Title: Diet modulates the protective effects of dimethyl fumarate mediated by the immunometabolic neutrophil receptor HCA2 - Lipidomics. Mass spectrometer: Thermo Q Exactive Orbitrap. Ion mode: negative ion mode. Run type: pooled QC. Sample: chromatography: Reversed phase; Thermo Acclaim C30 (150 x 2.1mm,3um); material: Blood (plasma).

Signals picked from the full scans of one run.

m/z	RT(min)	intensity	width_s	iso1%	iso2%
769.6244	15.05	1.6e5	10	-	-
1916.2855	15.05	1.3e5	13	108	56
1984.2668	15.05	1.2e5	10	89	56
2053.2568	15.05	9.2e4	13	-	-
1106.5735	15.05	8.4e4	21	-	-
821.6329	15.09	2.8e5	16	46	35
957.6054	15.09	2.2e5	30	54	29
889.6220	15.09	2.0e5	18	54	-
822.5657	15.09	1.7e5	13	52	-
913.6686	15.09	1.6e5	13	50	-
863.6876	15.09	1.5e5	15	70	-
1049.6409	15.09	1.2e5	15	52	-
1188.5869	15.09	1.2e5	33	82	-
1038.5874	15.09	1.1e5	15	-	-
1064.6040	15.09	1.0e5	28	74	-
1117.6270	15.09	1.0e5	15	65	-
981.6543	15.09	1.0e5	16	57	-
1253.6028	15.09	9.4e4	15	67	-
1890.2732	15.09	8.7e4	10	125	-
1132.5897	15.09	8.3e4	23	-	-
1256.5736	15.09	8.1e4	40	-	-
1297.5435	15.09	7.9e4	17	-	-
1027.5961	15.09	7.4e4	18	-	-
991.6062	15.09	6.9e4	12	-	-
892.6461	15.09	5.5e4	20	-	-
735.5034	15.09	5.4e4	62	-	-
1174.5602	15.09	4.8e4	19	-	-
926.5243	15.09	4.1e4	12	-	-
1171.5988	15.13	6.1e5	16	56	15
830.6746	15.13	5.1e5	10	-	-
1239.5850	15.13	4.5e5	15	47	17
916.5687	15.13	3.6e5	12	55	-
876.6813	15.13	3.4e5	10	40	-
1307.5733	15.13	2.6e5	19	53	-
984.5562	15.13	2.6e5	12	46	-
1754.2951	15.13	1.7e5	10	101	53
1686.3100	15.13	1.7e5	10	104	-
1618.3217	15.13	1.6e5	10	111	60
1093.5821	15.13	1.6e5	21	44	36
1052.5432	15.13	1.5e5	12	50	-
1045.5781	15.13	1.4e5	13	66	-
1822.2818	15.13	1.3e5	13	99	-
1161.5699	15.13	1.3e5	32	57	32
1229.5550	15.13	1.1e5	26	-	-
1120.5319	15.13	1.1e5	10	-	-
1443.5500	15.13	1.1e5	18	74	-
1185.6163	15.13	1.0e5	19	52	-
831.5801	15.13	1.0e5	12	-	-
1249.5413	15.13	9.7e4	18	-	-
999.5733	15.13	9.6e4	15	-	-
1958.2575	15.13	9.1e4	10	-	-
944.6665	15.13	9.0e4	17	-	-
1317.5286	15.13	8.9e4	13	40	-
1321.5894	15.13	8.5e4	19	-	-
865.6151	15.13	7.8e4	17	-	-
1511.5396	15.13	7.1e4	18	86	-
1586.9523	15.13	6.4e4	13	-	-
2095.2318	15.13	5.7e4	13	-	-
1165.5821	15.13	5.6e4	17	-	-
1067.5608	15.13	5.1e4	10	-	-
1392.5506	15.13	4.3e4	40	-	-
665.5051	15.13	4.0e4	34	-	-
977.5908	15.17	1.8e5	16	46	27
1375.5613	15.17	1.6e5	21	75	-
1113.5651	15.17	1.4e5	18	48	-
680.6211	15.17	1.2e5	18	47	-
1181.5522	15.17	1.0e5	18	64	-
2026.2396	15.17	8.6e4	10	112	-
726.6277	15.17	7.5e4	13	-	-
838.5987	15.17	5.2e4	10	-	-
1299.5431	15.17	4.7e4	18	-	-
900.6009	15.17	4.0e4	39	-	-
990.6502	15.21	5.8e5	12	56	17
868.6903	15.21	2.9e5	10	52	-
1102.8532	15.21	2.6e5	10	85	-
680.5771	15.21	2.6e5	10	50	34
936.6138	15.21	2.3e5	10	-	-
707.5963	15.21	2.2e5	10	48	-
898.7018	15.21	2.0e5	10	-	-
883.6936	15.21	1.7e5	18	48	-
976.5834	15.21	1.7e5	10	-	-
938.6109	15.21	1.6e5	8	51	-
1058.6383	15.21	1.5e5	9	54	-
912.6335	15.21	1.5e5	16	42	30
1641.3390	15.21	1.3e5	8	78	-
970.5697	15.21	1.3e5	8	70	-
1112.5599	15.21	1.2e5	15	-	-
1044.5729	15.21	1.1e5	10	-	-
1709.3209	15.21	1.1e5	8	-	-
980.6229	15.21	9.8e4	16	-	-
1777.3087	15.21	9.7e4	8	111	78
974.5725	15.21	8.8e4	8	-	-
954.5973	15.21	8.6e4	8	-	-
1004.6642	15.21	8.4e4	11	52	-
1365.5302	15.21	7.8e4	15	-	-
973.5747	15.21	7.7e4	12	-	-
931.7039	15.21	7.2e4	8	-	-
1022.5853	15.21	7.0e4	11	-	-
1665.3545	15.21	6.9e4	8	-	-
1457.5629	15.21	6.8e4	17	-	-
1180.5464	15.21	6.0e4	8	-	-
1389.5764	15.21	5.0e4	18	-	-
852.6146	15.21	4.5e4	18	-	-
1072.6510	15.21	4.5e4	9	-	-
1231.5560	15.21	3.8e4	17	-	-
936.6752	15.25	2.4e5	14	67	-
908.5960	15.25	1.8e5	10	62	-
654.6064	15.25	9.5e4	9	-	-
804.5764	15.25	8.8e4	21	65	-
1126.6256	15.25	8.0e4	9	57	-
953.5910	15.25	7.6e4	5	-	-
896.6810	15.25	6.9e4	14	70	-
784.6221	15.25	5.4e4	15	-	-
876.6537	15.25	4.0e4	7	-	-
1580.5246	15.25	3.7e4	20	-	-
1239.8327	15.27	1.6e5	9	79	-
996.6161	15.27	1.6e5	29	-	-
772.5886	15.27	1.3e5	23	54	-
691.5690	15.27	1.2e5	9	71	-
1193.8276	15.27	1.2e5	9	52	-
1307.8211	15.27	3.7e4	9	96	-
1048.6082	15.30	5.3e4	11	-	-
1200.5770	15.30	4.6e4	23	-	-
776.5629	15.32	1.2e5	11	60	-
994.7304	15.32	9.4e4	9	82	-
1496.9238	15.35	1.7e5	14	92	-
888.6146	15.35	6.2e4	15	-	-
802.4869	15.35	4.7e4	35	-	-
1062.7180	15.35	3.8e4	7	-	-
824.5821	15.39	3.3e5	12	53	-
960.5581	15.39	1.3e5	12	62	-
1028.5479	15.39	1.1e5	10	45	-
794.6096	15.39	4.9e4	12	-	-
1232.5058	15.39	4.8e4	10	-	-
940.5696	15.39	3.5e4	8	-	-
964.6348	15.42	3.2e5	11	67	22
804.5955	15.42	2.9e5	12	63	-
664.5913	15.42	1.9e5	11	48	-
968.7151	15.42	1.8e5	12	75	24
892.5695	15.42	1.7e5	12	46	-
618.5852	15.42	1.6e5	11	40	-
1484.9213	15.42	1.5e5	12	77	37
842.6760	15.42	1.3e5	11	52	-
946.5571	15.42	1.2e5	11	56	-
1076.8389	15.42	1.1e5	11	70	-
1032.6223	15.42	1.1e5	11	48	-
882.5809	15.42	1.1e5	11	43	-
950.5681	15.42	9.7e4	11	69	-
910.6002	15.42	9.6e4	12	62	90
944.5603	15.42	9.2e4	12	65	-
765.6066	15.42	8.2e4	11	-	-
872.5853	15.42	7.8e4	10	-	-
654.5625	15.42	7.4e4	11	45	-
1086.5465	15.42	6.4e4	11	-	-
1100.6106	15.42	6.3e4	11	-	-
1096.5340	15.42	6.1e4	12	61	-
1036.7017	15.42	6.0e4	10	52	-
942.6382	15.42	5.8e4	9	64	-
620.6007	15.42	5.2e4	14	-	-
886.6182	15.42	5.2e4	11	58	-
1164.5213	15.42	5.0e4	10	67	-
905.6866	15.42	4.8e4	9	-	-
1018.5592	15.42	4.6e4	14	-	-
814.6806	15.46	3.3e5	12	60	15
750.5472	15.46	2.1e5	11	55	-
850.6569	15.46	1.2e5	12	66	45
1046.6357	15.46	4.5e4	12	-	-
877.6769	15.46	4.4e4	10	-	-
880.6925	15.46	3.7e4	12	-	-
910.6586	15.50	2.8e5	16	59	-
866.6310	15.50	2.5e5	13	54	-
912.6728	15.50	1.7e5	23	-	-
890.6311	15.50	1.1e5	17	58	-
978.6473	15.50	7.8e4	15	59	-
1003.6086	15.50	7.1e4	16	42	-
934.6180	15.50	5.2e4	13	-	-
1483.5827	15.50	4.8e4	27	-	-
1459.5380	15.50	4.3e4	25	-	-
1002.6077	15.50	4.1e4	12	-	-
1207.5727	15.50	3.9e4	15	67	-
1212.6359	15.50	3.7e4	33	-	-
1469.5669	15.53	9.5e4	21	63	-
1537.5545	15.53	6.3e4	21	81	-
1347.6086	15.53	5.6e4	24	71	33
1257.5782	15.53	4.9e4	12	-	-
1139.5837	15.53	4.5e4	15	93	-
1144.6480	15.53	3.9e4	37	-	-
1070.5953	15.53	3.4e4	11	-	-
927.6779	15.56	3.9e5	17	52	17
1129.6286	15.56	3.7e5	19	59	39
1197.6159	15.56	2.7e5	17	64	39
799.6682	15.56	2.0e5	15	51	12
1063.6527	15.56	1.7e5	17	47	12
1333.5899	15.56	1.7e5	19	59	45
814.6001	15.56	1.4e5	13	50	-
840.6153	15.56	9.0e4	15	56	-
1161.7389	15.56	4.9e4	21	102	-
1323.5596	15.56	4.9e4	17	-	-
1391.5490	15.56	4.7e4	17	-	-
666.6044	15.56	3.9e4	14	-	-
995.6649	15.58	2.2e5	17	53	17
832.6110	15.58	1.5e5	65	59	-
1401.5777	15.58	1.2e5	17	-	-
894.6629	15.58	1.1e5	21	57	-
1267.6136	15.58	9.2e4	21	57	-
1403.5884	15.58	6.5e4	17	45	-
1415.5954	15.58	5.1e4	21	71	-
1605.5445	15.58	4.5e4	19	112	54
1529.5260	15.58	3.9e4	10	-	-
908.6784	15.58	3.5e4	15	-	-
498.7863	15.60	7.7e4	22	-	-
512.8012	15.60	6.6e4	16	-	-
514.8017	15.60	3.7e4	18	-	-
663.3494	15.63	9.4e4	5	35	-
1383.8744	15.63	8.2e4	9	67	24
673.3787	15.63	6.4e4	7	-	-
1496.9238	15.65	5.7e5	11	91	42
1564.9110	15.65	1.1e5	11	76	40
792.5940	15.65	5.2e4	11	-	-
1632.8962	15.65	4.8e4	8	67	-
594.5851	15.65	4.8e4	12	46	-
804.5790	15.67	8.0e4	76	47	-
640.5916	15.67	5.7e4	13	43	-
842.6308	15.67	5.2e4	15	43	-
1551.5696	15.67	4.1e4	23	-	-
864.6160	15.70	1.5e5	12	54	-
703.6082	15.70	6.8e4	17	-	-
1004.7286	15.70	3.6e4	8	-	-
700.6050	15.73	4.1e5	11	-	-
806.6112	15.73	3.2e5	21	55	-
637.5921	15.73	2.3e5	10	-	-
727.6242	15.73	2.1e5	11	44	13
591.5864	15.73	1.1e5	10	46	-
654.5830	15.73	9.3e4	10	37	-
1007.6719	15.73	9.3e4	20	52	-
970.7319	15.73	7.3e4	11	56	-
726.5482	15.73	7.0e4	10	44	-
874.6002	15.73	6.5e4	20	60	-
778.6215	15.73	6.4e4	12	62	-
627.5628	15.73	6.3e4	10	42	-
1143.6467	15.73	5.8e4	35	-	-
811.6736	15.73	5.4e4	20	-	-
828.5326	15.73	3.6e4	11	-	-
944.7173	15.73	3.5e4	11	-	-
871.6968	15.76	5.7e5	17	55	18
854.6778	15.76	4.2e5	11	48	-
886.6588	15.76	3.2e5	20	54	15
833.6797	15.76	2.8e5	16	52	14
782.6111	15.76	2.7e5	14	50	13
808.6716	15.76	1.6e5	11	59	-
939.6843	15.76	1.5e5	21	50	21
752.5637	15.76	1.4e5	11	41	-
1036.7576	15.76	1.2e5	11	69	-
1075.6588	15.76	6.8e4	35	68	-
954.6467	15.76	5.8e4	20	62	-
922.6613	15.76	5.8e4	11	51	-
990.7505	15.76	5.7e4	9	60	-
744.5958	15.76	4.8e4	15	-	-
1104.7446	15.76	4.7e4	11	-	-
850.5991	15.76	4.7e4	17	64	-
773.6566	15.76	4.3e4	14	56	-
1022.6351	15.76	4.1e4	14	-	-
678.6085	15.80	1.8e5	11	49	13
632.6023	15.80	1.4e5	9	41	-
668.5794	15.80	7.1e4	11	-	-
695.5988	15.80	6.9e4	9	49	-
969.6547	15.80	4.2e4	16	54	-
692.6232	15.80	3.7e4	21	-	-
809.6281	15.80	3.4e4	18	-	-
812.6667	15.83	1.5e5	12	55	-
892.6485	15.83	7.2e4	18	54	-
856.6243	15.83	6.9e4	10	45	-
701.6088	15.88	3.8e5	11	46	-
816.6167	15.88	3.7e5	14	47	-
884.6043	15.88	7.6e4	12	48	-
952.5920	15.88	3.8e4	11	62	-
752.6054	15.91	1.3e5	10	46	-
800.5186	15.91	7.4e4	10	57	93
790.6012	15.91	6.1e4	24	48	-
768.5553	15.91	3.9e4	11	-	-
890.6972	15.93	5.9e5	11	56	14
842.6760	15.93	2.9e5	11	55	-
880.6687	15.93	1.9e5	11	54	47
796.6697	15.93	1.2e5	11	-	-
946.6927	15.93	8.8e4	14	49	-
907.6881	15.93	6.2e4	7	-	-
582.8829	15.93	3.4e4	83	-	-
877.7048	15.98	3.0e5	14	55	17
958.6850	15.98	2.1e5	11	55	-
652.5907	15.98	1.6e5	12	44	-
830.6754	15.98	1.2e5	9	-	-
780.5944	15.98	1.1e5	11	53	-
1311.5611	15.98	8.4e4	18	72	56
1526.5580	15.98	8.4e4	16	-	-
794.6085	15.98	7.7e4	10	51	-
998.6449	15.98	6.8e4	15	58	-
1026.6726	15.98	6.8e4	11	-	-
945.6914	15.98	6.8e4	14	-	-
1270.5907	15.98	6.5e4	17	62	-
784.6702	15.98	6.1e4	10	-	-
1221.8226	15.98	5.2e4	10	60	-
1540.5751	15.98	4.8e4	16	-	-
1406.5661	15.98	4.5e4	22	84	-
1013.6801	15.98	4.5e4	12	59	-
817.6797	15.98	3.9e4	13	-	-
1185.6168	16.00	5.4e5	16	59	21
1457.5663	16.00	1.9e5	18	68	27
868.6912	16.00	1.3e5	12	65	-
606.5850	16.00	1.3e5	14	37	-
1243.5745	16.00	1.2e5	15	57	-
862.6694	16.00	1.1e5	12	39	-
991.6107	16.00	9.7e4	13	51	-
1127.5864	16.00	9.4e4	13	52	-
1059.5977	16.00	9.2e4	9	-	-
1593.5408	16.00	8.9e4	16	68	39
1134.6175	16.00	8.5e4	15	52	-
1714.3411	16.00	7.9e4	10	98	48
928.6845	16.00	7.3e4	17	32	-
1195.5710	16.00	7.3e4	13	-	-
1918.3061	16.00	7.2e4	10	79	56
1782.3268	16.00	6.9e4	12	103	58
1263.5582	16.00	6.7e4	12	-	-
1202.6054	16.00	6.5e4	15	74	-
1646.3566	16.00	5.9e4	10	154	77
1331.5452	16.00	5.2e4	13	-	-
669.5816	16.00	5.0e4	22	-	-
840.6161	16.00	4.9e4	14	60	-
1013.5948	16.00	4.7e4	23	48	-
975.6371	16.00	4.2e4	12	-	-
1315.5690	16.00	3.9e4	15	54	-
1399.5340	16.00	3.9e4	15	78	-
2191.2529	16.00	3.5e4	9	-	-
1467.5185	16.00	3.4e4	13	-	-
1253.6028	16.03	4.2e5	16	64	25
1321.5907	16.03	3.3e5	15	64	22
1039.6135	16.03	1.6e5	16	57	43
903.6382	16.03	1.5e5	15	55	40
1063.6558	16.03	1.4e5	17	54	-
1267.6194	16.03	1.2e5	16	52	-
1131.6437	16.03	1.2e5	17	55	-
1175.5879	16.03	1.2e5	18	58	52
1335.6071	16.03	1.0e5	18	62	-
1379.5487	16.03	9.6e4	16	63	50
836.6541	16.03	9.3e4	22	76	35
1066.6287	16.03	8.0e4	15	55	-
728.5619	16.03	7.7e4	8	41	-
1471.5837	16.03	7.1e4	18	57	-
1850.3139	16.03	6.0e4	10	111	87
930.6566	16.03	6.0e4	15	60	-
1661.5326	16.03	5.9e4	18	58	-
1986.2901	16.03	5.7e4	12	90	58
996.6734	16.03	5.4e4	18	-	-
744.5581	16.03	5.0e4	13	-	-
1111.6091	16.03	4.9e4	12	-	-
822.6873	16.03	4.9e4	12	54	-
642.5624	16.03	4.9e4	14	-	-
2054.2733	16.03	4.1e4	10	135	87
1325.5787	16.03	4.1e4	17	-	-
1729.5193	16.03	3.9e4	16	-	-
1257.5903	16.03	3.4e4	13	-	-
1389.5784	16.06	2.3e5	16	76	28
866.6313	16.06	1.8e5	11	55	-
1107.6006	16.06	1.5e5	15	52	45
971.6252	16.06	1.4e5	15	68	44
1525.5542	16.06	1.3e5	18	-	-
1199.6321	16.06	1.3e5	18	63	15
1403.5944	16.06	8.9e4	18	65	-
896.6781	16.06	8.1e4	22	70	-
1447.5372	16.06	7.5e4	16	71	56
1515.5254	16.06	5.7e4	16	81	74
1338.5801	16.06	5.7e4	18	66	-
694.6378	16.06	5.3e4	16	52	-
1607.5591	16.06	5.2e4	17	62	-
2122.2618	16.06	4.0e4	12	100	75
1527.5608	16.06	3.9e4	16	-	-
936.6771	16.06	3.9e4	9	-	-
1474.5521	16.06	3.8e4	23	89	-
1461.5541	16.06	3.7e4	18	-	-
1542.5418	16.06	3.6e4	18	-	-
1393.5661	16.06	3.4e4	15	61	-
1539.5697	16.08	7.6e4	18	-	-
1245.5734	16.08	5.3e4	16	45	73
1583.5075	16.08	4.4e4	18	85	-
541.4645	16.10	5.0e4	13	49	-
714.6275	16.13	3.5e4	13	50	-
668.6230	16.16	8.3e4	12	52	-
808.6266	16.18	5.9e5	11	54	14
876.6155	16.18	1.4e5	11	53	-
498.7860	16.18	7.1e4	29	-	-
1080.5769	16.18	5.1e4	10	58	-
500.7862	16.18	4.0e4	20	-	-
730.5787	16.18	3.9e4	10	-	-
514.8019	16.18	3.4e4	18	-	-
859.6635	16.21	4.7e5	8	55	16
978.6526	16.21	1.8e5	10	63	21
856.6934	16.21	1.1e5	10	-	-
944.6031	16.21	7.5e4	10	64	-
1012.5908	16.21	6.8e4	9	-	-
896.5983	16.21	5.6e4	7	-	-
920.6782	16.21	5.5e4	23	79	-
